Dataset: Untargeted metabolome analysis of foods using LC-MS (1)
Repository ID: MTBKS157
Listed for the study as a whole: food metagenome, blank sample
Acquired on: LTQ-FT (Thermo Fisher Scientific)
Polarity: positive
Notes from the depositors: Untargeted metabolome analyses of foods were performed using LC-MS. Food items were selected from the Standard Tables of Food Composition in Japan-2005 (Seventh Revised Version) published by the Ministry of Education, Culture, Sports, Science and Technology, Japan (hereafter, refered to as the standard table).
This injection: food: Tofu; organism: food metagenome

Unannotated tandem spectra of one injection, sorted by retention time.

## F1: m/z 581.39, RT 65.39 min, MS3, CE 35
| mass/charge | abundance |
| ---: | ---: |
| 269.2191 | 999 |
| 377.3264 | 629 |
| 283.4449 | 596 |
| 295.5482 | 586 |
| 538.1777 | 518 |
| 511.7122 | 513 |
| 201.2881 | 433 |
| 309.0519 | 423 |
| 405.4041 | 393 |
| 417.5646 | 389 |
| 257.2395 | 385 |
| 437.2357 | 384 |
| 253.0110 | 362 |
| 403.5582 | 332 |
| 517.3768 | 319 |
| 421.4747 | 305 |
| 267.1737 | 282 |
| 535.3304 | 274 |
| 399.4799 | 237 |
| 457.2129 | 229 |
| 240.5708 | 224 |
| 353.2311 | 211 |

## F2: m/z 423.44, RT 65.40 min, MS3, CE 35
| mass/charge | abundance |
| ---: | ---: |
| 405.3008 | 999 |
| 203.1017 | 389 |
| 381.5384 | 342 |
| 271.2289 | 336 |
| 189.0007 | 266 |
| 281.4315 | 245 |
| 295.3242 | 240 |
| 239.2343 | 230 |
| 227.3369 | 225 |
| 217.2430 | 219 |
| 205.2402 | 212 |
| 285.3593 | 206 |
| 365.4812 | 164 |
| 299.1734 | 146 |
| 255.1819 | 125 |
| 132.9730 | 121 |
| 283.1326 | 108 |
| 267.3549 | 107 |
| 245.3612 | 95 |
| 191.1532 | 92 |
| 328.9966 | 78 |
| 287.2924 | 77 |

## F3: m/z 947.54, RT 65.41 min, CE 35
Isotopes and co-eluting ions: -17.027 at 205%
| mass/charge | abundance |
| ---: | ---: |
| 911.7431 | 999 |
| 687.5272 | 964 |
| 839.2715 | 353 |

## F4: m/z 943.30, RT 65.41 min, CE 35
| mass/charge | abundance |
| ---: | ---: |
| 557.7279 | 999 |
| 925.0419 | 685 |

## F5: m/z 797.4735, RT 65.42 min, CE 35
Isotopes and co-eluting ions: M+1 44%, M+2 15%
| mass/charge | abundance |
| ---: | ---: |
| 600.2718 | 999 |
| 599.2324 | 640 |
| 441.3047 | 456 |
| 442.2578 | 386 |
| 423.3253 | 265 |
| 424.3530 | 183 |
| 582.4324 | 146 |
| 618.2639 | 131 |
| 581.4642 | 94 |
| 383.2290 | 72 |
| 405.8049 | 67 |
| 617.3145 | 56 |
| 351.1382 | 53 |
| 435.3986 | 45 |

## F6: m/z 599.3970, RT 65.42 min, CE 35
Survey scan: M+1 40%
| mass/charge | abundance |
| ---: | ---: |
| 581.4307 | 999 |
| 423.3903 | 678 |
| 441.3664 | 347 |
| 405.3852 | 164 |
| 421.3472 | 87 |
| 351.3145 | 67 |
| 379.2184 | 61 |
| 203.2232 | 53 |
| 563.2908 | 51 |
| 215.2321 | 50 |
| 329.3516 | 50 |
| 217.0303 | 44 |
| 365.2143 | 42 |

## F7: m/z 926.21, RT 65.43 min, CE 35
| mass/charge | abundance |
| ---: | ---: |
| 599.1389 | 999 |

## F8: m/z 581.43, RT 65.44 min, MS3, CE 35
| mass/charge | abundance |
| ---: | ---: |
| 405.6248 | 999 |
| 269.4850 | 891 |
| 401.3561 | 660 |
| 365.2564 | 654 |
| 497.6810 | 648 |
| 229.3270 | 567 |
| 255.2832 | 531 |
| 445.5587 | 521 |
| 234.5151 | 318 |
| 253.3303 | 311 |
| 363.3529 | 302 |
| 295.5414 | 259 |
| 198.8512 | 232 |
| 385.1833 | 214 |
| 415.5522 | 189 |
| 305.2915 | 180 |
| 309.3287 | 179 |
| 360.3306 | 153 |
| 535.8023 | 152 |
| 201.1250 | 149 |
| 227.2560 | 145 |
| 451.6041 | 137 |

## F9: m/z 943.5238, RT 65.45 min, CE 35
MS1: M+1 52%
| mass/charge | abundance |
| ---: | ---: |
| 889.1624 | 999 |
| 927.0865 | 505 |
| 484.4254 | 473 |
| 601.5942 | 414 |
| 442.3161 | 414 |
| 729.5416 | 333 |
| 441.1594 | 278 |
| 787.1130 | 199 |
| 798.3473 | 149 |

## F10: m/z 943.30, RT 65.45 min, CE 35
| mass/charge | abundance |
| ---: | ---: |
| 499.9575 | 999 |

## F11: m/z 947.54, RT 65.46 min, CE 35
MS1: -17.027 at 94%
| mass/charge | abundance |
| ---: | ---: |
| 325.7352 | 999 |
| 901.9064 | 789 |
| 501.2346 | 527 |
| 511.4390 | 332 |

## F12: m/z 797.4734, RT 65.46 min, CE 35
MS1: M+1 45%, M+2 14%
| mass/charge | abundance |
| ---: | ---: |
| 600.3585 | 999 |
| 599.2606 | 601 |
| 442.2369 | 456 |
| 441.2326 | 403 |
| 424.4132 | 380 |
| 423.2681 | 336 |
| 581.3595 | 279 |
| 582.4446 | 146 |
| 618.2457 | 127 |
| 617.2855 | 94 |
| 406.4394 | 46 |
